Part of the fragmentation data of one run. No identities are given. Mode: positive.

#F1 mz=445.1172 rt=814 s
429.0841/999 359.0257/734 360.0231/634 341.0145/489 431.0847/350 225.0405/317 149.0467/291 361.0279/284 445.1149/258 430.0865/257 342.0129/179 167.0548/177 207.0325/174 324.9852/174 187.0766/170 226.0414/170 147.0670/153 154.0786/129 188.9900/121 195.1206/121 280.9711/121 355.0925/121 202.2301/119 127.1460/117 241.0927/117 227.0217/114 133.0818/112 226.1222/112

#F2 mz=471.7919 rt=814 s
270.2418/999 271.2439/250 469.3829/172 288.2500/150 227.1972/136 226.2154/76 106.0859/59 242.2135/58 298.2709/50 469.4562/46 457.3819/43 116.0594/34 256.2692/34 447.2849/33 254.2494/33 174.1014/32 391.2946/31 448.8418/31 240.1183/31 240.0413/30 402.1599/30 153.0047/30 270.0994/30 199.9750/29 373.2018/29 248.9805/29 433.2932/28 95.0848/27

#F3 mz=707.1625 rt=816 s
184.0713/999 705.5921/338 563.5380/328 564.5447/326 124.9996/268 223.0628/268 197.0594/238 703.5630/230 707.1688/200 185.0779/198 363.7844/168 578.5045/165 107.0809/163 533.5024/163 167.0916/160 135.1213/158 308.2895/153 319.1701/153 563.6175/153 435.3131/148 439.3079/148 704.1960/148 187.0711/145 226.0594/145 267.2289/145 689.6497/143 225.0397/140 449.3355/140

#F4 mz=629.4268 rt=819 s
629.4284/999 223.0723/435 187.0755/387 225.0881/365 447.3214/295 195.1090/283 264.2689/267 265.1231/222 237.0899/205 167.1180/185 173.0573/167 226.0892/151 614.6105/147 307.1695/139 209.0934/134 282.2697/134 266.1282/123 448.3299/123 74.8859/114 279.1317/114 224.0743/110 251.1053/109 352.3795/109 308.2977/107 227.0965/105 211.0722/102 147.0686/100 167.1507/100

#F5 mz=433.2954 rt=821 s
433.2947/999 197.0075/367 228.9980/363 194.9983/259 196.0004/236 196.9700/220 213.0077/207 180.9783/201 431.2542/195 164.9830/191 173.0381/168 178.9993/168 100.9668/144 165.9783/144 139.1108/131 232.9991/129 182.9720/127 214.9833/127 397.8065/127 145.1057/125 116.9691/123 152.9825/123 352.1986/121 236.0145/119 284.0984/115 279.0882/113 329.0829/109 181.0999/107

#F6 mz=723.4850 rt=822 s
663.4503/999 495.2628/741 664.4525/592 685.4296/352 551.3232/327 439.2008/298 496.2656/272 552.3287/171 607.3832/133 440.1999/129 686.4318/119 497.2683/90 383.1394/89 665.4553/73 608.3848/71 184.0703/68 553.3301/40 439.2729/30 609.3824/29 666.4574/26 721.5148/26 608.4507/21 307.1104/19 453.3296/19 308.1164/18 495.3504/17 661.6819/17 664.5518/17

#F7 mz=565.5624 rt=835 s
565.5614/999 310.3064/927 282.2788/767 270.2791/279 311.3182/220 282.3125/213 327.3318/201 169.2027/163 284.2921/150 563.3613/150 176.9007/148 246.9521/148 341.0171/148 309.3259/141 281.1544/137 282.2086/135 262.9954/133 98.9832/125 197.0175/125 123.0816/122 508.3004/122 181.2284/120 522.2401/120 300.2777/118 298.3372/116 426.3884/116 112.0746/114 251.0077/114

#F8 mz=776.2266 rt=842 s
371.0989/999 445.1173/565 355.0657/539 223.0614/509 299.0591/430 372.0976/413 297.0779/289 359.0284/266 285.0077/262 373.0934/259 356.0658/253 357.0634/235 429.0855/218 225.0433/206 503.1048/201 149.0429/188 446.1201/187 281.0490/170 447.1151/149 282.0498/145 504.1016/136 300.0590/130 266.9995/128 341.0159/121 207.0270/119 519.1346/111 167.0542/106 301.0590/105

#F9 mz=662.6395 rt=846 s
264.2674/999 648.6219/668 495.2616/483 252.2661/318 649.6317/247 219.1671/244 439.2033/244 328.1860/233 311.2931/217 199.0962/209 630.6160/201 123.1161/193 226.2090/190 430.7921/190 608.3854/190 553.3629/187 648.5305/182 662.6484/182 126.1015/176 223.1639/176 221.1048/160 369.2686/160 315.2829/157 627.4882/157 134.0997/155 583.1759/155 212.0338/152 223.0710/152

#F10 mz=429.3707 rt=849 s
429.3668/999 203.1275/296 185.1174/241 166.0922/185 163.1138/165 165.0887/151 303.2269/151 397.7832/147 159.1108/130 125.1324/126 54.9168/124 289.2111/124 411.3045/124 195.0445/118 377.7782/118 233.9002/116 323.0174/116 187.9450/112 239.0048/112 317.7409/110 409.3194/110 415.2365/110 427.3901/110 146.1302/108 199.0037/108 413.3752/108 137.0938/104 145.0150/104

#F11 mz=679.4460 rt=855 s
264.2662/999 662.6417/630 679.4418/604 197.0595/510 292.2995/350 493.2436/350 439.1989/315 677.5443/310 495.2628/289 658.6475/283 282.2764/275 265.2698/256 644.6347/235 252.2687/232 293.2986/232 660.6447/224 450.3430/222 149.9613/203 170.9917/195 211.1058/192 239.0990/192 278.2837/192 550.3131/192 663.6508/190 121.1006/184 677.4201/184 127.0901/176 136.0937/176

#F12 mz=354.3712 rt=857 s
354.3708/999 102.0933/77 267.1610/64 338.3430/56 276.0946/51 144.1368/49 96.9568/47 116.1099/47 132.9994/44 153.9356/44 116.9843/43 186.8049/43 339.1582/43 268.9834/42 294.3108/41 93.9062/40 236.2347/38 350.6917/37 186.1805/36 302.0649/36 243.0816/36 312.3250/36 331.2939/36 149.1348/35 292.1867/35 279.1616/34 107.0843/34 229.2267/34

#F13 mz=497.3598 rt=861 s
465.3406/999 489.8105/466 466.3402/418 209.0936/364 109.1007/273 336.8058/268 369.3508/256 187.0441/249 429.3105/244 497.3643/236 426.7898/227 471.7959/208 213.0482/195 106.8795/191 461.7318/186 477.2239/186 366.1469/174 175.0445/171 475.3951/169 121.0131/164 171.0414/164 121.1020/162 163.0391/162 146.0725/157 463.3051/157 289.2854/152 447.3243/152 96.0566/150

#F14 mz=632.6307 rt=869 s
223.0740/999 405.1777/638 449.3394/451 211.0746/358 225.0877/251 282.2753/231 264.2722/221 450.3457/207 632.6313/200 209.0977/183 406.1820/171 226.0939/157 630.5406/155 630.4385/151 187.0755/148 227.1036/137 207.1190/135 125.1279/134 224.0794/125 253.1189/116 327.2867/114 393.2710/114 179.1411/111 433.3112/111 166.1026/108 266.1984/104 178.0715/102 237.0979/102

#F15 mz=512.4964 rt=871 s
264.2680/999 489.8068/664 318.7915/586 492.4748/579 453.7821/529 471.7943/529 512.4993/470 265.2746/240 408.7946/189 343.8227/178 341.1978/176 316.7959/171 470.3795/171 285.8095/169 507.8164/169 381.8173/164 469.7967/164 473.2745/164 256.2617/160 469.3730/160 254.2468/157 142.9377/155 194.0687/155 455.7882/155 334.7952/146 356.3020/144 307.7983/141 287.1833/139

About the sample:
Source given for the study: mixed oral bacterial isolates
Mass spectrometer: maXis
Run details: medium: SHI medium with sucrose; material: biofilm extract
Project: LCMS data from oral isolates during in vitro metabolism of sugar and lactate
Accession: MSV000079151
